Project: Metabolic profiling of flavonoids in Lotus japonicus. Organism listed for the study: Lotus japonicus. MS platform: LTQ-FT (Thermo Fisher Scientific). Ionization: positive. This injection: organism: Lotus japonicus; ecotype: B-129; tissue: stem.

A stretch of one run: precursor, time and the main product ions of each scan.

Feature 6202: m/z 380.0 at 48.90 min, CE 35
large, above 25% of base peak: 311.9 / 311.0 / 309.9 | medium, 5-25%: 312.9

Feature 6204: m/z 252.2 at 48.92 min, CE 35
large, above 25% of base peak: 207.0 | medium, 5-25%: 208.2 | small, below 5%: 175.1

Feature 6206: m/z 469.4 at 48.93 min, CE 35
large, above 25% of base peak: 235.2 / 451.1 / 459.4 / 425.2 / 453.3 / 382.1 / 426.7 / 421.7 / 381.2 / 450.1 / 424.2 / 413.0 | medium, 5-25%: 452.5 / 423.2 / 451.9 / 237.3 / 431.5 / 429.0 / 380.1 / 364.5 / 428.1 / 439.4

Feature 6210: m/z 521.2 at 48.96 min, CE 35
large, above 25% of base peak: 484.9 / 503.0 / 297.2 | medium, 5-25%: 339.1 / 381.1 / 466.9 / 315.1 / 502.3 | small, below 5%: 504.1 / 449.1 / 390.2 / 510.7 / 501.1 / 272.1 / 363.3 / 441.1 / 489.4 / 430.8

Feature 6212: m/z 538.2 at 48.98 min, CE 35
large, above 25% of base peak: 485.0 / 502.9 / 520.9 / 297.1 / 339.1 | medium, 5-25%: 315.0 / 467.0 / 381.1 / 486.0 / 504.0 / 382.2 / 340.1 / 521.8 | small, below 5%: 298.0 / 468.1 / 363.1 / 441.0 / 449.1 / 316.2 / 398.9 / 423.1

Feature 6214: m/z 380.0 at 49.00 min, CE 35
large, above 25% of base peak: 311.9 / 310.9 | medium, 5-25%: 309.9 / 312.9

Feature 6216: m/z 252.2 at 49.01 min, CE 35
large, above 25% of base peak: 207.1 | medium, 5-25%: 208.1 / 175.1 | small, below 5%: 173.3

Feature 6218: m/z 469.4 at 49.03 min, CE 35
large, above 25% of base peak: 235.2 / 450.1 / 451.0 / 459.1 / 364.1 / 382.1 / 423.1 / 443.5 / 452.6 / 451.9 / 422.1 | medium, 5-25%: 380.1 / 447.2 / 425.2 / 429.1 / 336.1 / 297.3 / 449.0 / 424.2 / 383.2 / 460.2 / 427.0

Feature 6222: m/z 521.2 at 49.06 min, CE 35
large, above 25% of base peak: 485.0 / 503.1 / 297.2 / 339.1 | medium, 5-25%: 467.0 / 381.1 / 315.0 / 502.4 | small, below 5%: 363.3 / 441.0

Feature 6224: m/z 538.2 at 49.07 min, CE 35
large, above 25% of base peak: 485.0 / 502.9 / 297.1 / 520.9 / 339.1 / 381.1 | medium, 5-25%: 315.0 / 486.0 / 466.9 / 504.1 / 520.3 / 298.1 / 340.2 | small, below 5%: 363.1 / 382.2 / 468.0 / 521.9 / 441.0 / 316.2 / 399.1 / 449.0

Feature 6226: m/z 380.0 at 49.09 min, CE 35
large, above 25% of base peak: 311.9 / 311.0 | medium, 5-25%: 310.0 / 313.0

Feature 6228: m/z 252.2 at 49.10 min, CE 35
large, above 25% of base peak: 207.1 | medium, 5-25%: 208.2 | small, below 5%: 175.2 / 174.2

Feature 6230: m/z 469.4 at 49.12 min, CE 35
large, above 25% of base peak: 235.3 / 451.1 / 450.1 | medium, 5-25%: 452.2 / 382.2 / 425.2 / 421.3 / 424.2 / 443.3 / 444.1 / 364.3 / 427.0 / 458.8 / 379.9 / 453.1 / 453.7 / 423.2 / 396.7 / 427.9 / 429.1 / 233.2 / 422.3

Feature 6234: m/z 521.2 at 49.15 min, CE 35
large, above 25% of base peak: 484.9 / 502.9 / 297.1 / 339.2 | medium, 5-25%: 381.1 / 315.0 / 467.1 / 363.1 | small, below 5%: 441.1 / 504.1 / 501.1 / 272.0 / 423.0 / 466.4

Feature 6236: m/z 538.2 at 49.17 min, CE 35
large, above 25% of base peak: 485.0 / 520.8 / 502.9 / 297.1 / 339.1 | medium, 5-25%: 315.0 / 467.0 / 381.1 / 486.1 / 503.9 / 522.0 / 363.0 | small, below 5%: 340.1 / 298.2 / 382.3 / 468.0 / 399.0 / 316.1 / 441.1 / 364.1 / 273.2

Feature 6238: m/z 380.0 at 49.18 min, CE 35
large, above 25% of base peak: 312.0 / 311.0 | medium, 5-25%: 310.0 / 313.0

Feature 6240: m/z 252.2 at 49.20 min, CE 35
large, above 25% of base peak: 207.1 | medium, 5-25%: 208.0 | small, below 5%: 175.1 / 174.1

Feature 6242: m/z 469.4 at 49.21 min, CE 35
large, above 25% of base peak: 235.2 / 451.2 / 450.1 / 452.3 / 422.4 / 421.3 | medium, 5-25%: 364.2 / 445.8 / 425.2 / 444.3 / 459.4 / 365.4 / 379.7 / 427.3 / 448.5 / 439.2 / 363.1 / 424.3 / 303.3 / 423.3 / 381.4 / 426.2

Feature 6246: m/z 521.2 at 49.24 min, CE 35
large, above 25% of base peak: 485.0 / 339.1 / 297.1 / 502.9 / 381.2 | medium, 5-25%: 466.9 / 315.0 / 363.1 | small, below 5%: 423.0

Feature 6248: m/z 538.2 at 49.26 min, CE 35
large, above 25% of base peak: 484.9 / 520.8 / 297.2 / 502.9 / 339.1 | medium, 5-25%: 467.0 / 315.0 / 486.1 / 381.2 / 521.8 / 468.0 / 298.2 | small, below 5%: 340.1 / 504.0 / 316.1 / 382.2 / 363.2 / 423.1 / 364.1 / 441.1

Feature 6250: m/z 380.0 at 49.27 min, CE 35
large, above 25% of base peak: 311.9 / 310.9 | medium, 5-25%: 309.9 / 313.0

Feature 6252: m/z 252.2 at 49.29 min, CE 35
large, above 25% of base peak: 207.0 | medium, 5-25%: 208.1 | small, below 5%: 175.0 / 173.9

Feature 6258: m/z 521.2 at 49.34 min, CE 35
large, above 25% of base peak: 485.0 / 297.1 / 502.9 / 339.0 | medium, 5-25%: 381.1 / 467.0 / 315.1 / 363.2 | small, below 5%: 423.1

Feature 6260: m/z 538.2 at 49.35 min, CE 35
large, above 25% of base peak: 485.0 / 520.8 / 297.2 / 502.9 / 339.1 | medium, 5-25%: 314.9 / 486.0 / 467.0 / 381.2 / 522.0 / 298.1 / 503.9 / 363.2 / 382.2 | small, below 5%: 468.0 / 340.2 / 316.1 / 423.2 / 399.0

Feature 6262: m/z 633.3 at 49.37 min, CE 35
large, above 25% of base peak: 601.2 / 510.1 / 602.2 | medium, 5-25%: 511.2 / 460.2 / 478.1 | small, below 5%: 461.3 / 287.1 / 479.1

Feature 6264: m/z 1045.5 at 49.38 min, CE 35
large, above 25% of base peak: 597.2 / 718.8 / 898.9 / 439.2 / 706.9 / 421.4 / 525.0 / 423.3 / 543.2 | medium, 5-25%: 581.4 / 701.2 / 736.8 / 457.0 / 865.1 / 883.2 / 880.9 / 683.1 / 1026.3 / 507.1 / 878.6 / 864.4 / 711.2

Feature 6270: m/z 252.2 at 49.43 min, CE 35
large, above 25% of base peak: 207.1 | medium, 5-25%: 208.1 | small, below 5%: 175.0

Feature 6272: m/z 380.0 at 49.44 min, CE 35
large, above 25% of base peak: 311.9 / 310.9 | medium, 5-25%: 310.0 / 312.9

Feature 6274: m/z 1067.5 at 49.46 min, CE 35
large, above 25% of base peak: 1023.5 / 1024.5 / 507.1 | medium, 5-25%: 445.1 | small, below 5%: 331.2 / 992.4 / 508.2 / 921.3 / 963.7 / 489.2 / 919.5 / 415.2 / 877.5 / 922.3

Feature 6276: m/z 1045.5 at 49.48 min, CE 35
large, above 25% of base peak: 597.2 / 898.9 / 718.9 / 439.3 / 421.3 / 543.0 / 525.3 | medium, 5-25%: 706.9 / 701.3 / 579.4 / 457.1 / 882.8 / 737.0 / 683.1 / 403.3 / 560.5 | small, below 5%: 381.3 / 615.3 / 864.7 / 409.3 / 736.3 / 507.2

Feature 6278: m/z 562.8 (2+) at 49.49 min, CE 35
large, above 25% of base peak: 542.3 | medium, 5-25%: 315.1 / 475.3 / 474.5 | small, below 5%: 562.7 / 476.3 / 511.9

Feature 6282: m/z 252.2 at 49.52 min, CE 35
large, above 25% of base peak: 207.1 | medium, 5-25%: 208.1 | small, below 5%: 175.1

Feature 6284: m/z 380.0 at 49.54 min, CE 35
large, above 25% of base peak: 311.9 / 311.0 | medium, 5-25%: 310.0 / 313.0

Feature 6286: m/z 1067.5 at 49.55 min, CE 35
large, above 25% of base peak: 1023.5 / 1024.4 | medium, 5-25%: 507.1 | small, below 5%: 445.2 / 508.2 / 887.9 / 921.4 / 415.2 / 489.2 / 992.1

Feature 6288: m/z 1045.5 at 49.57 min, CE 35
large, above 25% of base peak: 899.0 / 597.2 / 439.3 / 718.9 / 525.2 | medium, 5-25%: 421.3 / 543.3 / 701.1 / 707.2 / 579.3 / 718.3 / 683.1 / 542.6 / 864.9 | small, below 5%: 457.1 / 883.1 / 737.2 / 615.0 / 560.8 / 403.3 / 736.5 / 706.5

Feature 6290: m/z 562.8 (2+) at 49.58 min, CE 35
large, above 25% of base peak: 542.2 | medium, 5-25%: 474.5 / 542.9 / 475.4 / 315.1 | small, below 5%: 476.1 / 562.6 / 514.0 / 769.4

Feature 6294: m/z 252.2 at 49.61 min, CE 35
large, above 25% of base peak: 207.1 | medium, 5-25%: 208.1 | small, below 5%: 175.1 / 173.0

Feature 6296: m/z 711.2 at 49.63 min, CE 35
large, above 25% of base peak: 499.0 / 516.9 / 535.1 / 481.0 / 675.1 / 353.1 / 311.1 / 692.8 / 639.0 / 657.0 / 534.5 / 468.9 / 395.2 / 505.0 / 553.1 | medium, 5-25%: 511.1 / 329.0 / 621.2 / 377.1 / 486.9 / 522.9 / 541.1

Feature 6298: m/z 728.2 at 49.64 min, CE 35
large, above 25% of base peak: 499.0 / 311.0 / 516.9 / 395.1 / 469.0 / 353.1 / 534.9 / 504.8 / 329.0 / 481.0 / 675.0 | medium, 5-25%: 487.1 / 511.1 / 639.0 / 500.1 / 657.1 / 287.1 / 451.1 / 396.2 / 692.8 / 541.0 / 354.0

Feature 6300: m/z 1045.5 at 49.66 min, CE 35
large, above 25% of base peak: 899.0 / 597.2 / 439.3 / 719.0 | medium, 5-25%: 421.4 / 525.2 / 543.1 / 707.0 / 701.1 / 737.0 / 579.3 / 457.1 / 683.0 / 718.3 | small, below 5%: 883.1 / 615.1 / 403.5 / 381.3 / 542.4 / 868.7 / 524.6 / 736.4

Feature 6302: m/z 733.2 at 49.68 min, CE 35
large, above 25% of base peak: 557.1 / 513.2 / 558.1 | medium, 5-25%: 689.1 / 514.2 | small, below 5%: 690.2

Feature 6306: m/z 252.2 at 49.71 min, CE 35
large, above 25% of base peak: 207.1 | medium, 5-25%: 208.3 | small, below 5%: 175.1 / 195.2 / 173.2

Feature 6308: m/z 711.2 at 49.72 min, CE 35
large, above 25% of base peak: 499.0 / 516.9 / 535.0 / 311.1 / 353.1 / 481.1 / 675.0 / 657.1 / 395.1 / 639.0 | medium, 5-25%: 692.9 / 504.9 / 469.0 / 329.1 / 553.1 / 377.2 / 511.2 / 451.1 / 487.0 / 621.1 / 523.1 / 493.1

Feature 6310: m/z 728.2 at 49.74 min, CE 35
large, above 25% of base peak: 499.0 / 353.0 / 311.0 / 395.1 / 534.8 / 504.8 / 516.9 / 469.0 / 329.0 / 675.1 | medium, 5-25%: 481.0 / 639.1 / 657.1 / 487.1 / 451.0 / 511.1 / 500.0 / 287.0 / 377.1 / 493.2 / 553.2 / 518.0

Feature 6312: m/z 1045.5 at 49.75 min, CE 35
large, above 25% of base peak: 899.2 / 597.2 / 439.2 / 718.8 / 421.3 | medium, 5-25%: 525.2 / 543.2 / 701.1 / 579.4 / 736.9 / 898.5 / 457.2 / 707.2 / 542.6 / 706.6 / 560.6 | small, below 5%: 381.4 / 683.1 / 883.0 / 403.4 / 864.7 / 689.1

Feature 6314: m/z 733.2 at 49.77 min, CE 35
large, above 25% of base peak: 557.2 / 513.2 | medium, 5-25%: 558.2 / 689.0 / 514.3 | small, below 5%: 690.1

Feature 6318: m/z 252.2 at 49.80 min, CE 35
large, above 25% of base peak: 207.1 | medium, 5-25%: 208.1 | small, below 5%: 175.2

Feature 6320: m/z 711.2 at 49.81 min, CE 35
large, above 25% of base peak: 516.9 / 499.0 / 534.9 / 311.0 / 481.1 / 656.9 / 353.2 / 639.1 / 469.0 / 395.2 / 504.9 / 692.9 / 511.1 / 675.0 | medium, 5-25%: 553.2 / 329.1 / 674.4 / 377.1 / 621.1 / 487.2 / 522.9 / 692.2

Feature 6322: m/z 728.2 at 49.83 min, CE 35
large, above 25% of base peak: 499.0 / 353.1 / 311.1 / 516.9 / 395.2 / 504.9 / 534.8 / 329.0 | medium, 5-25%: 481.0 / 469.0 / 487.0 / 639.0 / 511.0 / 657.0 / 675.2 / 451.1 / 500.0 / 287.1 / 377.2 / 553.1 / 710.8 / 621.1

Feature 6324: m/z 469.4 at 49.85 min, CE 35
large, above 25% of base peak: 235.2 / 415.2 / 451.1 | medium, 5-25%: 413.0 / 450.1 / 431.9 / 453.3 / 309.2 / 414.0 / 452.4 / 273.2 / 427.0 / 359.0 / 428.0 / 425.2 / 428.9 / 297.2 / 423.1 / 396.1 / 455.5 / 416.1 / 318.1

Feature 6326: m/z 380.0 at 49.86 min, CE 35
large, above 25% of base peak: 311.9 / 310.9 | medium, 5-25%: 310.0 / 312.9

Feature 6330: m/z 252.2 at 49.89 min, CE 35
large, above 25% of base peak: 207.1 | medium, 5-25%: 208.1 | small, below 5%: 175.1

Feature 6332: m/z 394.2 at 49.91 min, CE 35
large, above 25% of base peak: 248.9 | medium, 5-25%: 230.9 / 341.0 / 359.0 / 249.9 | small, below 5%: 127.1 / 266.1 / 145.0

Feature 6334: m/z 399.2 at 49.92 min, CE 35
large, above 25% of base peak: 287.1 / 355.2 / 243.1 | medium, 5-25%: 356.1 / 288.1 | small, below 5%: 289.1 / 337.4 / 313.2 / 227.1

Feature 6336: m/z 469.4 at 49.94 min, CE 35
large, above 25% of base peak: 235.2 / 451.1 | medium, 5-25%: 450.0 / 415.1 / 413.2 / 452.1 / 425.2 / 297.1 / 273.1 / 423.2 / 437.0 / 424.1 / 453.4 / 358.8 / 396.2 / 400.3 / 416.2 / 431.0 / 432.0 / 426.3 / 440.0 / 445.5

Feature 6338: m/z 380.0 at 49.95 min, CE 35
large, above 25% of base peak: 312.0 / 311.0 / 310.0 | medium, 5-25%: 313.0

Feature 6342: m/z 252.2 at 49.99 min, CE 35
large, above 25% of base peak: 207.0 | medium, 5-25%: 208.1 | small, below 5%: 175.1

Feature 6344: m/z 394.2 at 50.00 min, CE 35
large, above 25% of base peak: 248.9 | medium, 5-25%: 231.0 / 358.9 / 341.0 / 249.9 | small, below 5%: 127.0 / 266.0

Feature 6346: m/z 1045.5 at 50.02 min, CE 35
large, above 25% of base peak: 899.0 / 597.2 / 439.2 / 718.9 / 421.4 | medium, 5-25%: 525.1 / 543.3 / 701.2 / 707.1 / 579.3 / 457.2 / 683.1 / 736.7 / 542.6 | small, below 5%: 706.5 / 883.1 / 381.4 / 403.4 / 869.1 / 560.2 / 409.3

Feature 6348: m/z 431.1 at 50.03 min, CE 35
large, above 25% of base peak: 269.2 | medium, 5-25%: 270.2
